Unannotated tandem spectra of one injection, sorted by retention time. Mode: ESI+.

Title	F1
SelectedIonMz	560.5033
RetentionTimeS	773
m/z | Int.
---: | ---:
111.0936 | 11
124.0883 | 7
137.1321 | 9
201.1211 | 7
218.0888 | 7
228.2410 | 9
267.2880 | 7
298.3045 | 7
339.2473 | 8
513.4609 | 7
540.1169 | 8
557.5815 | 8
558.5641 | 22
560.5012 | 100

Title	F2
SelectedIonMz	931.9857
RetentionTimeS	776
m/z | Int.
---: | ---:
279.2310 | 10
424.4493 | 100
425.4517 | 24
426.4529 | 12
482.5527 | 10
506.5907 | 13
508.5439 | 90
509.5433 | 31
509.5927 | 12
510.5491 | 13
560.4936 | 12
615.4943 | 11
867.6657 | 10
928.7781 | 10

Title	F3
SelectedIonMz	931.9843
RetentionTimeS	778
m/z | Int.
---: | ---:
265.2751 | 14
350.2804 | 15
361.1978 | 13
407.3287 | 14
424.4495 | 100
425.4585 | 39
426.4604 | 22
508.5441 | 75
509.5442 | 41
510.6145 | 19
560.5001 | 16
927.8090 | 13
928.7672 | 15
929.8054 | 17

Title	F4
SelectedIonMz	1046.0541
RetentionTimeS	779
m/z | Int.
---: | ---:
264.2669 | 9
265.2698 | 9
502.4969 | 9
503.4962 | 6
508.5468 | 43
509.5432 | 14
510.5577 | 11
520.5089 | 100
521.5100 | 45
522.5062 | 5
536.5759 | 28
537.5754 | 14
538.5171 | 7
539.5166 | 11

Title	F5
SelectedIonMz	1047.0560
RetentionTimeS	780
m/z | Int.
---: | ---:
264.2675 | 19
265.2721 | 6
502.5001 | 6
503.5004 | 5
508.5463 | 26
509.5419 | 14
510.5594 | 13
520.5071 | 100
521.5093 | 43
522.5192 | 16
536.5740 | 31
537.5847 | 19
538.5179 | 6
538.5805 | 8

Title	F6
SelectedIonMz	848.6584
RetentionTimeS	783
m/z | Int.
---: | ---:
184.0732 | 100
309.1292 | 19
508.5468 | 18
509.5494 | 17
511.5562 | 21
522.6111 | 22
549.4799 | 15
550.4156 | 15
560.5124 | 28
577.5220 | 25
845.1904 | 17
845.7454 | 18
846.7982 | 17
848.6630 | 44

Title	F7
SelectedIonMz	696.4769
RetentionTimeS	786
m/z | Int.
---: | ---:
95.0862 | 16
131.1625 | 13
137.1415 | 15
168.1910 | 14
179.1396 | 18
212.0662 | 18
247.1654 | 13
381.2719 | 13
410.4833 | 15
560.4332 | 14
560.4987 | 100
562.5127 | 18
658.6597 | 13
694.6336 | 45

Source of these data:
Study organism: Pseudomonas aeruginosa group
Acquired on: maXis
Study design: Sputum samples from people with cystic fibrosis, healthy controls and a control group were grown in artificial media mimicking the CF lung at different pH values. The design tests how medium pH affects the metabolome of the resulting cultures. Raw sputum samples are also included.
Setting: pH 5.5
Material: sputum culture in artificial CF medium
Study: WinCF pH Experiments
Keywords: cystic fibrosis
